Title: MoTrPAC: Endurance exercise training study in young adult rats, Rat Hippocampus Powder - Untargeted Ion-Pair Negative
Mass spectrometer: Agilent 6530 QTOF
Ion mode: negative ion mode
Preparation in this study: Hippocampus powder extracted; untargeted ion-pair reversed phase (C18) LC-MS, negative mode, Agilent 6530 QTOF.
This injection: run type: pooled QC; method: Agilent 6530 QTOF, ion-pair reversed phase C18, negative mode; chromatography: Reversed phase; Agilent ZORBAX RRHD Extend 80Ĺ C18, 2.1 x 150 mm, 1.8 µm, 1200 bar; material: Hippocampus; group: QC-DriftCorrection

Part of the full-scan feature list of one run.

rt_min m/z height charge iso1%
1.05 952.894 5.3e3 - -
1.05 1034.896 5.1e3 1 42
1.05 772.914 4.9e3 - -
1.05 576.960 4.8e3 - -
1.05 938.918 4.3e3 - -
1.05 1026.943 4.3e3 - -
1.07 1040.916 2.0e4 1 34
1.07 59.015 7.4e3 - -
1.07 1124.918 5.5e3 - -
1.07 201.026 5.3e3 - -
1.07 674.936 4.4e3 - -
1.12 1172.911 2.3e4 - -
1.12 1171.914 1.4e4 - -
1.12 1106.878 1.1e4 - -
1.12 1007.903 1.0e4 - -
1.12 994.921 8.5e3 - -
1.12 978.946 7.8e3 - -
1.12 1106.940 7.5e3 1 43
1.12 1059.955 6.9e3 1 69
1.12 1024.869 6.7e3 1 35
1.12 1091.909 6.5e3 1 93
1.12 1105.881 5.6e3 - -
1.12 1157.941 5.6e3 - -
1.12 1032.925 5.3e3 1 58
1.12 1174.913 5.3e3 - -
1.12 1115.937 5.2e3 - -
1.12 1113.933 4.9e3 - -
1.12 1197.942 4.6e3 - -
1.13 1187.888 9.0e3 - -
1.13 1075.932 8.2e3 1 86
1.13 1162.922 5.3e3 - -
1.13 1172.419 4.5e3 - -
1.21 145.062 3.5e4 - -
1.23 402.165 1.7e4 1 19
1.23 214.049 8.7e3 - -
1.23 471.152 4.7e3 - -
1.25 381.111 4.5e4 - -
1.25 756.153 3.5e4 - -
1.25 846.194 9.6e3 - -
1.25 714.107 9.4e3 - -
1.25 721.180 9.1e3 - -
1.26 499.052 3.9e4 - -
1.26 631.139 3.8e4 - -
1.26 881.167 3.1e4 - -
1.26 624.066 2.4e4 - -
1.26 506.124 1.4e4 - -
1.26 876.093 1.3e4 - -
1.26 1138.267 1.2e4 - -
1.26 589.093 1.1e4 - -
1.26 758.152 9.1e3 - -
1.26 1008.181 8.4e3 - -
1.26 501.049 7.6e3 - -
1.26 626.063 6.5e3 - -
1.28 249.023 7.8e4 1 6
1.28 630.121 3.9e4 - -
1.28 505.107 3.1e4 - -
1.28 637.191 2.3e4 - -
1.28 755.136 1.9e4 - -
1.28 887.221 1.9e4 - -
1.28 762.207 1.8e4 - -
1.28 761.190 1.4e4 - -
1.28 1148.343 7.6e3 - -
1.28 720.162 7.6e3 - -
1.28 79.958 7.0e3 - -
1.28 845.177 7.0e3 - -
1.28 1017.274 6.7e3 - -
1.28 374.037 4.3e3 - -
1.30 124.008 7.5e4 1 4
1.30 636.176 2.9e4 - -
1.30 511.161 2.8e4 1 22
1.30 892.260 1.9e4 1 71
1.30 898.315 1.6e4 1 45
1.30 768.261 1.1e4 - -
1.30 767.245 1.1e4 - -
1.30 643.248 1.0e4 1 22
1.30 380.092 9.1e3 - -
1.30 1154.398 7.2e3 - -
1.30 1029.383 6.2e3 1 70
1.30 339.064 5.6e3 - -
1.30 1024.342 5.4e3 1 48
1.31 648.285 3.4e4 - -
1.31 773.300 2.2e4 1 33
1.31 517.216 2.0e4 1 23
1.31 904.369 1.7e4 - -
1.31 905.384 1.7e4 1 40
1.31 1160.452 1.3e4 1 58
1.31 1166.508 1.3e4 1 60
1.31 255.077 1.2e4 - -
1.31 387.164 1.1e4 - -
1.31 642.230 8.2e3 - -
1.31 1035.439 7.1e3 1 54
1.31 1041.492 4.5e3 1 66
1.33 779.355 1.3e5 1 31
1.33 1172.563 5.2e4 1 57
1.33 386.147 2.4e4 - -
1.33 1178.617 2.4e4 1 49
1.33 654.340 2.1e4 1 28
1.33 785.409 1.9e4 1 39
1.33 392.201 1.8e4 1 17
1.33 130.063 1.3e4 1 9
